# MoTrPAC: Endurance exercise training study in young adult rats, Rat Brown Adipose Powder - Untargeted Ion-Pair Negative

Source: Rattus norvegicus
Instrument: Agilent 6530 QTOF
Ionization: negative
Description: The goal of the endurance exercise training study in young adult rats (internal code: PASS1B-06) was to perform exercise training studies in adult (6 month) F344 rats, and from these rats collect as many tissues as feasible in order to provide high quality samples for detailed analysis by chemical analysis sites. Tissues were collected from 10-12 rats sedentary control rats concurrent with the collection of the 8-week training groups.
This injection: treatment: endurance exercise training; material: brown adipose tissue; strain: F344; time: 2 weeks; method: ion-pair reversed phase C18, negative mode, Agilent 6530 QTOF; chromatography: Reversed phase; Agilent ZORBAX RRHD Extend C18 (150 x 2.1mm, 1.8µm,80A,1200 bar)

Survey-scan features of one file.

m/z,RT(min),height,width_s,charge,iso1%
1081.138,8.54,3.7e3,9,1,51
896.617,8.54,3.6e3,7,2,59
124.245,8.54,3.5e3,4,-,-
61.063,8.54,3.5e3,5,-,-
61.169,8.54,3.3e3,4,-,-
59.854,8.54,3.1e3,4,-,-
666.108,8.54,3.0e3,7,-,-
663.135,8.54,2.8e3,6,-,-
89.650,8.54,2.8e3,4,-,-
62.227,8.54,2.8e3,4,-,-
61.777,8.54,2.7e3,5,-,-
61.857,8.54,2.7e3,5,-,-
61.010,8.54,2.7e3,4,-,-
61.221,8.54,2.6e3,4,-,-
80.507,8.54,2.6e3,5,-,-
712.093,8.54,2.6e3,7,-,-
376.094,8.54,2.5e3,7,-,-
1081.639,8.54,2.4e3,7,2,80
91.700,8.54,2.3e3,5,-,-
793.045,8.56,8.9e3,7,-,-
461.996,8.56,5.7e3,11,-,-
1070.148,8.56,4.5e3,7,2,91
731.076,8.56,3.7e3,12,1,39
672.126,8.56,3.2e3,6,-,-
316.075,8.56,3.2e3,6,-,-
499.989,8.56,2.6e3,9,-,-
899.623,8.56,2.4e3,8,2,94
88.041,8.56,2.4e3,5,-,-
63.535,8.56,2.3e3,5,-,-
429.062,8.58,1.2e4,10,-,-
368.038,8.58,7.9e3,10,1,19
300.107,8.58,7.8e3,7,-,-
813.073,8.58,5.1e3,11,1,42
1140.106,8.58,3.7e3,8,1,63
1100.113,8.58,3.5e3,10,1,55
1080.136,8.58,3.2e3,9,-,-
1162.090,8.58,2.5e3,9,-,-
792.090,8.58,2.4e3,8,-,-
274.023,8.58,2.3e3,8,-,-
438.126,8.59,7.5e3,5,-,-
510.061,8.59,7.1e3,11,1,26
1169.122,8.59,5.8e3,7,1,42
450.041,8.59,5.3e3,13,-,-
722.193,8.59,4.7e3,6,1,44
737.082,8.59,4.2e3,10,-,-
815.027,8.59,3.2e3,9,-,-
146.083,8.59,2.4e3,8,-,-
1163.102,8.61,5.4e3,11,-,-
879.038,8.61,2.8e3,13,1,28
375.131,8.61,2.5e3,6,-,-
532.043,8.61,2.3e3,14,-,-
516.011,8.63,1.0e4,13,1,19
546.065,8.63,6.8e3,5,1,22
885.056,8.63,4.5e3,10,1,31
1011.310,8.63,3.1e3,11,1,43
535.019,8.63,2.5e3,14,-,-
678.157,8.64,4.8e3,6,1,37
391.115,8.64,4.3e3,5,-,-
130.944,8.64,3.7e3,29,-,-
331.094,8.64,3.7e3,6,1,21
619.232,8.64,3.1e3,4,-,-
217.119,8.64,2.7e3,5,-,-
407.043,8.66,2.9e3,5,-,-
855.225,8.68,7.7e3,6,1,36
217.003,8.68,5.8e3,26,-,-
600.989,8.68,3.7e3,21,-,-
299.006,8.69,3.2e3,24,-,-
115.921,8.69,2.5e3,6,-,-
594.972,8.69,2.2e3,21,-,-
161.914,8.73,3.9e3,22,-,-
869.213,8.76,6.0e3,6,1,43
330.060,8.79,2.9e3,8,-,-
381.009,8.79,2.3e3,23,1,19
225.927,8.83,4.6e3,21,-,-
222.952,8.84,2.4e3,24,-,-
1051.945,8.86,1.2e4,4,1,35
143.992,8.86,3.4e3,20,-,-
955.972,8.86,3.1e3,3,-,-
1037.929,8.86,2.6e3,3,-,-
141.017,8.88,3.3e3,24,-,-
476.094,8.88,2.5e3,7,1,37
219.978,8.89,3.6e3,25,-,-
444.121,8.89,3.3e3,5,-,-
280.159,8.93,3.2e3,20,1,23
124.984,8.94,2.7e3,24,-,-
245.035,8.94,2.3e3,8,-,-
582.191,8.99,1.1e4,5,1,40
413.024,8.99,3.2e3,5,-,-
940.198,9.01,8.5e3,4,-,-
980.188,9.01,7.5e3,10,1,45
1002.171,9.01,3.4e3,4,-,-
734.070,9.01,3.4e3,10,-,-
942.204,9.01,2.4e3,3,-,-
711.070,9.04,1.1e4,9,-,-
306.076,9.04,3.0e3,8,-,-
844.359,9.04,2.5e3,10,1,50
305.070,9.06,3.6e3,8,-,-
482.101,9.06,2.6e3,7,-,-
917.221,9.06,2.4e3,5,2,88
667.064,9.08,7.1e3,9,1,33
1194.786,9.11,4.0e3,4,2,127
773.197,9.11,3.2e3,6,1,37
740.086,9.11,2.4e3,10,-,-
671.072,9.11,2.2e3,9,-,-
1166.274,9.13,1.0e4,5,1,66
576.105,9.13,6.4e3,4,-,-
1007.240,9.13,6.2e3,5,1,42
1188.255,9.13,5.7e3,4,1,49
683.109,9.13,3.1e3,4,-,-
1029.220,9.13,3.0e3,4,-,-
485.101,9.14,9.6e3,5,1,17
625.161,9.14,3.1e3,5,-,-
765.159,9.16,5.8e3,3,-,-
117.020,9.16,5.3e3,5,-,-
247.058,9.16,2.9e3,7,-,-
338.066,9.18,3.7e3,9,-,-
1149.715,9.18,3.7e3,6,-,-
979.165,9.18,2.5e3,6,-,-
1149.211,9.19,5.6e3,5,-,-
1043.694,9.19,5.4e3,7,2,72
938.175,9.19,4.4e3,5,1,36
730.077,9.19,3.7e3,10,-,-
338.068,9.19,2.7e3,6,-,-
923.102,9.21,7.7e3,8,1,26
120.981,9.21,4.5e3,9,-,-
1124.518,9.23,6.2e3,5,1,27
1124.851,9.23,6.1e3,5,-,-
1045.168,9.23,5.9e3,6,2,70
1185.240,9.23,3.7e3,7,1,42
1125.186,9.23,3.4e3,5,-,-
940.152,9.23,3.2e3,6,-,-
974.206,9.23,3.1e3,7,-,-
387.972,9.23,2.7e3,7,-,-
988.638,9.23,2.6e3,7,-,-
694.056,9.23,2.5e3,7,-,-
77.040,9.23,2.5e3,5,-,-
1195.198,9.24,9.4e3,5,1,21
1194.863,9.24,9.0e3,5,1,36
1195.531,9.24,7.7e3,5,1,12
629.135,9.24,6.6e3,7,1,30
939.650,9.24,6.4e3,7,1,19
1150.689,9.24,6.3e3,7,1,38
308.005,9.24,3.9e3,7,-,-
1151.188,9.24,3.9e3,6,-,-
883.120,9.24,3.6e3,5,-,-
483.020,9.24,3.4e3,7,-,-
271.984,9.24,3.0e3,8,-,-
200.948,9.24,2.3e3,8,-,-
1171.182,9.26,1.2e4,8,1,23
1065.665,9.26,1.1e4,8,1,22
557.092,9.26,6.6e3,12,1,29
564.064,9.26,5.2e3,7,-,-
519.041,9.26,4.7e3,9,1,25
304.062,9.26,3.0e3,8,-,-
158.926,9.26,2.4e3,8,-,-
1181.671,9.28,7.9e3,5,1,25
854.127,9.28,7.2e3,8,1,30
1092.119,9.28,6.9e3,10,1,35
536.069,9.28,5.8e3,6,1,27
970.636,9.28,5.6e3,5,2,65
523.012,9.28,4.8e3,11,-,-
309.954,9.28,4.7e3,6,-,-
1182.172,9.28,4.3e3,6,1,23
1076.657,9.28,3.7e3,5,-,-
1058.153,9.28,3.3e3,7,-,-
854.630,9.28,3.2e3,6,2,68
1134.138,9.28,2.4e3,10,1,41
881.085,9.29,6.8e3,9,1,23
311.977,9.29,5.6e3,11,-,-
670.049,9.29,4.7e3,11,-,-
295.006,9.29,4.2e3,6,-,-
1150.213,9.29,4.1e3,5,-,-
1114.104,9.29,3.9e3,5,-,-
1192.661,9.29,3.4e3,5,-,-
198.918,9.29,2.5e3,7,-,-
1087.147,9.29,2.5e3,4,2,73
459.013,9.29,2.3e3,11,-,-
676.064,9.31,7.6e3,6,1,19
768.127,9.31,4.9e3,12,1,31
181.948,9.31,4.0e3,7,-,-
909.082,9.31,3.8e3,5,-,-
1120.117,9.31,3.7e3,4,1,52
903.068,9.31,3.3e3,6,-,-
232.011,9.31,2.9e3,6,-,-
1057.191,9.33,1.2e4,4,1,33
163.937,9.33,5.3e3,8,-,-
1079.174,9.33,5.2e3,3,1,33
528.024,9.33,4.6e3,5,-,-
322.044,9.33,3.9e3,5,-,-
404.149,9.33,3.9e3,5,-,-
761.043,9.33,2.6e3,5,-,-
506.042,9.33,2.3e3,6,-,-
815.105,9.34,1.1e4,5,1,31
346.056,9.34,1.0e4,32,-,-
698.116,9.34,8.5e3,5,1,33
837.087,9.34,6.2e3,5,-,-
635.122,9.34,6.1e3,4,1,22
1026.140,9.34,5.5e3,4,-,-
1048.121,9.34,5.3e3,4,-,-
1009.100,9.36,5.0e3,5,-,-
987.119,9.36,4.9e3,5,1,44
820.047,9.36,4.2e3,5,-,-
626.052,9.36,3.4e3,4,-,-
1179.194,9.36,3.1e3,4,-,-
1031.083,9.36,2.9e3,4,-,-
689.047,9.36,2.5e3,5,-,-
1131.102,9.38,9.7e3,5,1,30
643.116,9.38,8.8e3,6,1,27
133.014,9.38,6.7e3,7,-,-
1050.128,9.38,5.5e3,8,1,31
1028.145,9.38,4.5e3,7,1,32
622.069,9.38,4.1e3,7,-,-
1153.082,9.38,3.9e3,7,-,-
1170.124,9.38,3.8e3,4,1,42
672.008,9.38,2.7e3,8,1,37
946.052,9.38,2.3e3,9,-,-
817.110,9.39,4.4e3,8,1,32
289.018,9.39,3.7e3,5,-,-
1072.109,9.39,2.7e3,9,-,-
706.001,9.41,4.8e3,6,-,-
1010.080,9.41,3.1e3,4,1,41
707.016,9.43,6.4e3,7,1,27
726.031,9.43,3.0e3,7,-,-
691.052,9.44,1.0e4,7,1,27
861.074,9.44,8.6e3,9,1,35
798.012,9.44,4.4e3,7,1,26
704.042,9.44,4.4e3,6,1,24
953.138,9.44,3.0e3,7,1,63
710.059,9.44,3.0e3,8,1,37
644.029,9.44,2.7e3,7,1,24
975.118,9.44,2.4e3,9,1,41
1142.118,9.46,5.3e3,5,1,35
1164.103,9.46,2.8e3,6,-,-
841.096,9.46,2.3e3,9,1,29
614.130,9.48,4.5e3,5,1,29
524.114,9.48,4.1e3,6,1,27
803.105,9.48,2.8e3,4,1,35
174.041,9.49,1.2e4,6,1,9
386.034,9.49,1.2e4,6,1,20
259.018,9.49,7.0e3,5,-,-
371.070,9.49,3.5e3,5,-,-
363.034,9.49,2.9e3,6,-,-
273.966,9.49,2.5e3,5,-,-
354.044,9.51,3.1e3,6,-,-
698.123,9.53,6.0e3,7,1,34
272.088,9.53,3.0e3,7,-,-
673.052,9.54,8.0e3,6,1,19
821.093,9.54,4.7e3,5,1,26
124.985,9.54,3.8e3,23,-,-
686.122,9.54,2.8e3,6,1,29
225.926,9.54,2.5e3,9,-,-
695.034,9.56,3.9e3,6,1,23
610.056,9.56,3.7e3,7,-,-
799.111,9.56,3.3e3,5,1,36
467.091,9.58,9.3e3,5,1,28
633.126,9.58,3.8e3,14,-,-
326.194,9.59,3.1e3,19,-,-
161.914,9.59,2.9e3,8,-,-
703.063,9.59,2.7e3,7,1,26
640.069,9.59,2.3e3,6,-,-
749.189,9.63,9.9e3,5,1,31
404.149,9.63,7.2e3,7,1,21
813.064,9.64,3.0e3,7,1,28
217.004,9.64,2.9e3,22,-,-
834.980,9.64,2.7e3,7,-,-
1170.213,9.64,2.3e3,5,1,77
682.128,9.66,1.1e4,11,1,30
791.082,9.66,7.7e3,7,1,30
750.002,9.66,5.9e3,7,1,25
1183.081,9.66,4.7e3,5,1,44
659.009,9.66,4.7e3,6,-,-
662.050,9.66,3.3e3,6,-,-
1177.064,9.66,3.3e3,5,1,37
905.128,9.66,3.0e3,6,1,48
1155.087,9.66,2.7e3,5,1,40
656.032,9.66,2.6e3,5,-,-
687.050,9.68,6.8e3,7,1,27
810.050,9.68,4.9e3,6,1,40
832.033,9.68,3.7e3,6,-,-
834.088,9.68,2.6e3,4,-,-
788.069,9.69,1.1e4,5,1,29
590.091,9.71,1.3e4,9,1,21
1023.070,9.71,1.1e4,5,1,28
207.015,9.71,4.6e3,6,-,-
1045.054,9.71,3.8e3,5,1,40
135.030,9.71,3.5e3,6,-,-
672.022,9.71,2.7e3,5,-,-
160.044,9.73,9.0e3,4,-,-
526.995,9.73,8.0e3,6,-,-
885.042,9.73,5.0e3,5,1,25
115.004,9.73,4.6e3,5,-,-
463.999,9.73,4.2e3,6,-,-
245.023,9.73,3.7e3,4,-,-
678.096,9.73,3.6e3,7,1,32
907.022,9.73,3.4e3,4,1,41
962.066,9.73,2.6e3,4,1,29
242.046,9.73,2.4e3,4,-,-
653.054,9.73,2.4e3,7,-,-
846.021,9.73,2.4e3,3,-,-
548.977,9.74,2.7e3,5,-,-
393.006,9.74,2.6e3,6,-,-
628.009,9.74,2.4e3,5,-,-
928.060,9.78,9.9e3,5,1,26
696.144,9.78,9.8e3,13,1,31
184.987,9.78,6.2e3,5,-,-
59.015,9.78,6.0e3,9,-,-
1185.089,9.78,5.7e3,5,1,39
849.025,9.78,4.7e3,4,1,36
543.081,9.78,4.6e3,4,-,-
137.038,9.78,3.5e3,4,-,-
370.979,9.78,2.9e3,5,-,-
953.102,9.79,4.6e3,4,1,39
1100.164,9.79,3.5e3,4,1,37
195.993,9.79,2.7e3,4,-,-
119.036,9.79,2.6e3,7,-,-
282.954,9.79,2.5e3,4,-,-
1079.935,9.81,3.9e3,4,1,22
369.276,9.81,3.2e3,9,-,-
539.985,9.81,2.8e3,4,-,-
1057.951,9.83,8.6e3,4,-,-
670.049,9.83,4.2e3,5,1,16
216.911,9.83,3.0e3,4,-,-
709.112,9.83,2.6e3,6,1,37
336.860,9.83,2.6e3,5,-,-
1001.985,9.84,6.3e3,4,-,-
904.018,9.86,6.6e3,4,1,37
760.069,9.86,4.4e3,5,1,21
973.120,9.86,2.3e3,4,-,-
806.049,9.88,7.4e3,4,-,-
1124.067,9.88,4.6e3,4,-,-
1107.144,9.88,2.5e3,6,1,48
749.096,9.88,2.2e3,5,-,-
1026.096,9.89,9.5e3,5,1,42
662.102,9.89,7.6e3,6,1,28
1189.116,9.89,5.5e3,4,1,47
540.055,9.89,4.8e3,6,1,21
771.078,9.89,4.7e3,5,-,-
725.097,9.89,2.9e3,6,1,26
436.958,9.89,2.3e3,5,-,-
1135.110,9.91,6.0e3,6,1,55
545.974,9.91,5.1e3,6,-,-
1169.097,9.91,4.9e3,7,1,43
973.001,9.91,4.5e3,6,1,26
1129.098,9.91,3.2e3,5,1,49
360.972,9.91,3.1e3,5,-,-
345.010,9.91,2.4e3,6,-,-
788.000,9.93,1.1e4,6,1,30
1193.047,9.93,9.6e3,6,1,40
1089.128,9.93,3.6e3,6,1,43
772.039,9.93,3.2e3,4,-,-
969.099,9.93,2.5e3,6,1,49
912.070,9.93,2.5e3,7,-,-
951.018,9.93,2.4e3,5,-,-
891.003,9.94,4.7e3,6,1,34
441.041,9.94,4.5e3,6,-,-
905.963,9.94,4.3e3,6,-,-
594.062,9.94,3.7e3,6,1,26
773.086,9.94,3.2e3,9,1,47
637.058,9.94,3.2e3,8,-,-
809.983,9.94,2.8e3,7,-,-
525.949,9.94,2.7e3,8,-,-
1086.266,9.94,2.6e3,6,1,48
868.070,9.94,2.4e3,6,-,-
612.013,9.94,2.4e3,7,-,-
1021.091,9.96,7.9e3,6,1,36
530.007,9.96,5.1e3,7,-,-
657.058,9.96,4.7e3,7,1,27
918.998,9.96,4.5e3,7,1,37
869.051,9.96,2.6e3,8,1,42
532.982,9.98,1.1e4,8,1,16
780.035,9.98,8.2e3,5,-,-
526.966,9.98,3.9e3,7,-,-
980.932,9.98,3.6e3,6,1,54
617.961,9.98,3.3e3,7,-,-
978.930,9.98,2.4e3,6,1,68
353.005,9.99,5.0e3,5,1,16
376.119,9.99,3.8e3,6,-,-
673.970,9.99,2.8e3,8,1,40
553.903,9.99,2.5e3,7,-,-
640.032,10.01,8.8e3,5,1,23
662.015,10.01,4.1e3,6,1,35
405.072,10.01,3.2e3,6,-,-
670.960,10.01,2.6e3,6,-,-
275.998,10.03,6.4e3,5,-,-
405.029,10.03,5.1e3,5,1,28
435.958,10.03,3.1e3,5,-,-
213.002,10.03,2.8e3,5,-,-
351.124,10.03,2.7e3,5,-,-
609.130,10.04,3.5e3,12,1,30
298.071,10.04,3.1e3,6,-,-
297.980,10.04,2.4e3,8,-,-
1089.186,10.06,1.2e4,5,1,37
805.146,10.06,8.7e3,7,1,39
1111.168,10.06,7.7e3,6,1,45
604.106,10.06,4.4e3,6,1,43
876.166,10.06,2.4e3,6,-,-
1133.149,10.06,2.4e3,6,1,61
389.079,10.08,6.4e3,5,-,-
706.122,10.08,5.2e3,7,1,26
246.017,10.09,2.9e3,5,-,-
